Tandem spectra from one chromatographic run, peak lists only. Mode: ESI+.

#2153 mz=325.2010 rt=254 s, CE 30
- HIGH [over 33%]: 284.2943
- MID [8 to 33%]: 54.5029, 56.1976, 60.1182, 68.1384, 74.4088, 86.6568, 103.1777, 134.0365, 154.3165, 167.5241, 311.6986

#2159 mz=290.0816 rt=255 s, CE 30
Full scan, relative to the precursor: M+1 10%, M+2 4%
- HIGH [over 33%]: 205.9876
- MID [8 to 33%]: 187.9771, 246.0183
- LOW [up to 8%]: 51.9805, 64.9409, 92.1017, 128.9650, 145.9667, 163.9761, 169.0859, 227.1272, 248.0348

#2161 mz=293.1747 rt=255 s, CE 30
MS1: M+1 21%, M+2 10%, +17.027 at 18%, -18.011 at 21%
- HIGH [over 33%]: 237.1119, 293.1733
- MID [8 to 33%]: 57.0709, 86.1234, 93.0590, 149.0232

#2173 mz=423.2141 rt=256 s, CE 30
- HIGH [over 33%]: 55.9554, 59.0613, 92.1021, 251.0178, 362.3524, 364.2934, 423.2125

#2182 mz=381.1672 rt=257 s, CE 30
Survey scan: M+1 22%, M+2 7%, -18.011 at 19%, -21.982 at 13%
- HIGH [over 33%]: 92.1045, 381.1652
- MID [8 to 33%]: 100.0589, 179.0377, 290.8058

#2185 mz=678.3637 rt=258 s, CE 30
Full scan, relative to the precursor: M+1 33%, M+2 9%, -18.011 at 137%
- HIGH [over 33%]: 135.0805, 177.1596, 209.1172, 220.2013, 642.9413, 652.8755
- MID [8 to 33%]: 53.0810, 209.2304

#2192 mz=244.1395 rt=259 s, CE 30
- HIGH [over 33%]: 119.0191, 142.0351, 161.0659, 179.0764
- MID [8 to 33%]: 92.1049, 101.0088, 101.9506, 137.0293, 160.0447, 162.1011, 184.0822
- LOW [up to 8%]: 53.9074, 100.0198

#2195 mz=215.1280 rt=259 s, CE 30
- HIGH [over 33%]: 58.8963, 83.0862, 97.0647, 98.9842, 123.0804, 215.1258

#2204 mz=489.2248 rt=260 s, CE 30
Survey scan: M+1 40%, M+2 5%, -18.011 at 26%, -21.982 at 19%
- HIGH [over 33%]: 489.2234
- MID [8 to 33%]: 59.0611, 71.9969, 83.0434, 391.6509

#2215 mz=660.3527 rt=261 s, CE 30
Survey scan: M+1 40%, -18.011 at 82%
- HIGH [over 33%]: 135.0806, 155.1069, 191.1067, 209.1168, 349.8737, 549.9891, 553.6780, 593.1447

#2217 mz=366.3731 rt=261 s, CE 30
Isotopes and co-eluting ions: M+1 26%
- HIGH [over 33%]: 92.1040, 284.2959, 366.3718
- MID [8 to 33%]: 58.0413, 70.9328

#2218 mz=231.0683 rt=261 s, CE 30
- HIGH [over 33%]: 52.0827, 111.0441, 171.0656, 206.9887

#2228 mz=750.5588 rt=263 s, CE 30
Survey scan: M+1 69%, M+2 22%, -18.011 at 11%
- HIGH [over 33%]: 88.1124
- MID [8 to 33%]: 55.9809, 151.9196, 269.7409, 727.3375

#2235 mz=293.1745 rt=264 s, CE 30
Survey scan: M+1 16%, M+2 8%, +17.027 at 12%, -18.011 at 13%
- HIGH [over 33%]: 293.1740
- MID [8 to 33%]: 59.8962, 84.8912, 101.0598, 108.0757, 237.1116, 267.0044

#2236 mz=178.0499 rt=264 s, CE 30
- HIGH [over 33%]: 50.3915, 53.5618, 71.4647, 100.1926, 153.9668

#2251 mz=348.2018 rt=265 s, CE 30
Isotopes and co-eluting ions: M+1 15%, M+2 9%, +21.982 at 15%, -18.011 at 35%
- HIGH [over 33%]: 51.7613, 52.1692, 62.0401, 62.5533, 64.4966, 67.1554, 71.6491, 79.7022, 110.7853, 120.5781, 169.0852, 170.5764, 172.3003, 251.6454

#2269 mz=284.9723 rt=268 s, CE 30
- HIGH [over 33%]: 50.9502, 77.0357, 114.1281, 120.9663, 181.0008, 228.9338, 282.2658

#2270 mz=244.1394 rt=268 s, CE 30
- HIGH [over 33%]: 119.0190, 142.0348, 161.0659, 179.0764
- MID [8 to 33%]: 92.1018, 101.0089, 101.9504, 137.0292, 160.0453, 179.9569, 184.0825
- LOW [up to 8%]: 60.0096, 93.1150

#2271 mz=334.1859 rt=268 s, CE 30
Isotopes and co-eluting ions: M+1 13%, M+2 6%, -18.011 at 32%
- HIGH [over 33%]: 92.1050, 97.0654, 105.0139, 281.2867

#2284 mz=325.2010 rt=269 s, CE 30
- HIGH [over 33%]: 284.2943
- MID [8 to 33%]: 53.9551, 128.0894, 197.9824, 210.8534

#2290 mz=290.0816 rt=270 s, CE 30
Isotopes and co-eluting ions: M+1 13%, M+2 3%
- HIGH [over 33%]: 205.9876
- MID [8 to 33%]: 187.9767, 246.0191
- LOW [up to 8%]: 63.8899, 98.9218, 101.0601, 145.9664, 147.0871, 163.9772, 169.0860, 169.9670, 172.9904, 241.8222, 248.0350

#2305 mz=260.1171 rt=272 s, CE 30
- HIGH [over 33%]: 98.9758, 116.9862, 158.9727, 176.9829
- MID [8 to 33%]: 114.9828, 134.9961, 135.0328, 135.9568, 140.0019, 153.9667, 158.0124, 177.0434
- LOW [up to 8%]: 80.0034, 92.1005, 117.0221, 132.9930, 145.0907, 159.0326, 176.9594, 193.0746, 195.9892, 225.7778

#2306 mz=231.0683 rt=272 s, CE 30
- HIGH [over 33%]: 55.0686, 88.0764, 92.1005, 92.1053, 111.0441, 171.8677, 206.9893

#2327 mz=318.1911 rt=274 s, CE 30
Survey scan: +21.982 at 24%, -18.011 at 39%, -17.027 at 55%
- HIGH [over 33%]: 57.0042, 64.0182, 92.1039, 104.0029, 162.0596, 214.8919, 266.0717, 296.8858

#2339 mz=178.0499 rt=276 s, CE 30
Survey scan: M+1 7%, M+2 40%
- HIGH [over 33%]: 60.9022, 73.8999, 92.0005, 92.1030, 110.0868, 153.9671

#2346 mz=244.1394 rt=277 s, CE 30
- HIGH [over 33%]: 119.0192, 142.0349, 161.0659, 179.0761
- MID [8 to 33%]: 92.1027, 101.0088, 101.9504, 137.0294, 160.0453
- LOW [up to 8%]: 139.0416, 184.0812, 227.8773

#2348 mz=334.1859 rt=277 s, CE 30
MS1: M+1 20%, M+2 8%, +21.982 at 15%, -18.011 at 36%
- HIGH [over 33%]: 80.9972, 92.1030, 101.0600, 108.8515, 144.9114

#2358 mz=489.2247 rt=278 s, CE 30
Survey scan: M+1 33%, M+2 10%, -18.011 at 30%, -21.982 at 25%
- HIGH [over 33%]: 59.0612, 236.0070, 489.2227
- MID [8 to 33%]: 79.8893, 88.8942, 119.8480, 392.3743, 454.0023

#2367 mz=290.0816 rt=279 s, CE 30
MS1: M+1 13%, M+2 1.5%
- HIGH [over 33%]: 205.9876
- MID [8 to 33%]: 187.9769, 246.0192, 248.0341
- LOW [up to 8%]: 109.1156, 127.0760, 145.9666, 163.9775, 169.0861, 169.9664, 172.9897, 182.2086, 227.1280

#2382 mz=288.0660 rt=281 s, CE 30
- HIGH [over 33%]: 92.1049, 203.9936, 205.9876
- MID [8 to 33%]: 151.9325, 187.9765, 193.1812, 205.9504, 214.1753, 214.8082, 233.8022, 246.0181

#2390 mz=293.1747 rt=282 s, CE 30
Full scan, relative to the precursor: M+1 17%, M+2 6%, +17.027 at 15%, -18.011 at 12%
- HIGH [over 33%]: 237.1117, 293.1720
- MID [8 to 33%]: 64.9578, 68.0156, 92.1008, 92.1061, 149.0227, 209.1183, 271.0316

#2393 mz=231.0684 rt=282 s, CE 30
- HIGH [over 33%]: 85.9202, 92.1046, 123.9163, 129.0541, 146.9749

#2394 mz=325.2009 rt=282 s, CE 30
- HIGH [over 33%]: 284.2943
- MID [8 to 33%]: 63.1136, 65.1294, 66.0792, 69.7083, 73.4860, 118.9460, 129.7369

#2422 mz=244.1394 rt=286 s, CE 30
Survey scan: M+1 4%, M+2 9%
- HIGH [over 33%]: 101.0086, 119.0191, 137.0292, 142.0349, 161.0657, 179.0759
- MID [8 to 33%]: 101.9502, 124.0243, 160.0455, 179.9783
- LOW [up to 8%]: 75.9207, 92.1010, 119.9607, 137.9703, 142.9765, 184.0819, 203.1140

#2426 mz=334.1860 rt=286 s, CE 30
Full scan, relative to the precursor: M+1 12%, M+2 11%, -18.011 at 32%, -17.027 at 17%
- HIGH [over 33%]: 86.8802, 92.1006, 92.1060, 146.1883

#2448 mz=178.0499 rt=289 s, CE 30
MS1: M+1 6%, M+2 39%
- HIGH [over 33%]: 76.9285, 136.0027, 136.9251, 153.9669
- MID [8 to 33%]: 51.0400, 88.9309

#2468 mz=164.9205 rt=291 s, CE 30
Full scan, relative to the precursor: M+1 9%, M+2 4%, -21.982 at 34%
- HIGH [over 33%]: 164.9203
- MID [8 to 33%]: 92.1022, 123.0804, 142.0346, 150.1402, 153.1821

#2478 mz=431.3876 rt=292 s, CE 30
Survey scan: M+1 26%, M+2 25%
- HIGH [over 33%]: 59.0612, 140.1434, 395.4090
- MID [8 to 33%]: 134.1472

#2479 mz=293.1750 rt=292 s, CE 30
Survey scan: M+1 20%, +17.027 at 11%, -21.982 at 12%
- HIGH [over 33%]: 293.1736
- MID [8 to 33%]: 80.0151, 92.1012, 92.1062, 124.0556, 128.9537, 209.1171, 237.1121, 255.7196

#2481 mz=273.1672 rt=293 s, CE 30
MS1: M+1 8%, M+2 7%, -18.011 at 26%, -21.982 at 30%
- HIGH [over 33%]: 273.1661
- MID [8 to 33%]: 52.6183, 75.6636, 92.1037, 93.0909, 101.4414, 138.2541, 152.6702

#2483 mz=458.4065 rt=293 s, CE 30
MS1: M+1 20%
- HIGH [over 33%]: 50.8214, 53.3458, 53.3917, 58.2069, 127.0858, 133.4677, 159.6933, 176.3803, 248.6904, 282.6443, 395.4086

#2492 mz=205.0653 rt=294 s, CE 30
- HIGH [over 33%]: 149.0232, 163.0179, 181.0289
- MID [8 to 33%]: 57.0707, 136.1514, 139.0169, 164.9208, 181.9791

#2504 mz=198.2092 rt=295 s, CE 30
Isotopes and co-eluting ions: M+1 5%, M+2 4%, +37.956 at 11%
- HIGH [over 33%]: 58.0660, 140.1432
- LOW [up to 8%]: 94.0405

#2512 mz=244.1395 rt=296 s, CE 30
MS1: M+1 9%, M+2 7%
- HIGH [over 33%]: 119.0190, 142.0346, 161.0656, 179.0757
- MID [8 to 33%]: 58.8897, 101.0087, 116.1514, 137.0300, 147.8548, 221.9084

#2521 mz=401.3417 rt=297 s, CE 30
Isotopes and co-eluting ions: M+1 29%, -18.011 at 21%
- HIGH [over 33%]: 53.4683, 53.6497, 68.5979, 75.2083, 77.2868, 89.1062, 113.1997, 129.4508, 352.1870, 401.3375

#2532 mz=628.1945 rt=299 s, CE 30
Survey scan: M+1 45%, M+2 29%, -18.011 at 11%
- HIGH [over 33%]: 56.0016, 92.1029, 101.0187, 111.0938, 182.0236, 355.0677

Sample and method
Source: Homo sapiens
MS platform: Thermo Q Exactive Orbitrap
Study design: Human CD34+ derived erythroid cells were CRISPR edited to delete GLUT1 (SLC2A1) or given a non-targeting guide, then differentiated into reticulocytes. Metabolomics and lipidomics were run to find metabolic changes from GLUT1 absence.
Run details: method: lipidomics, positive mode; material: cultured CD34+-derived reticulocytes; extract: MeOH:MeCN:H2O (5:3:2)
Study: Complete absence of GLUT1 does not impair human terminal erythroid differentiation
Repository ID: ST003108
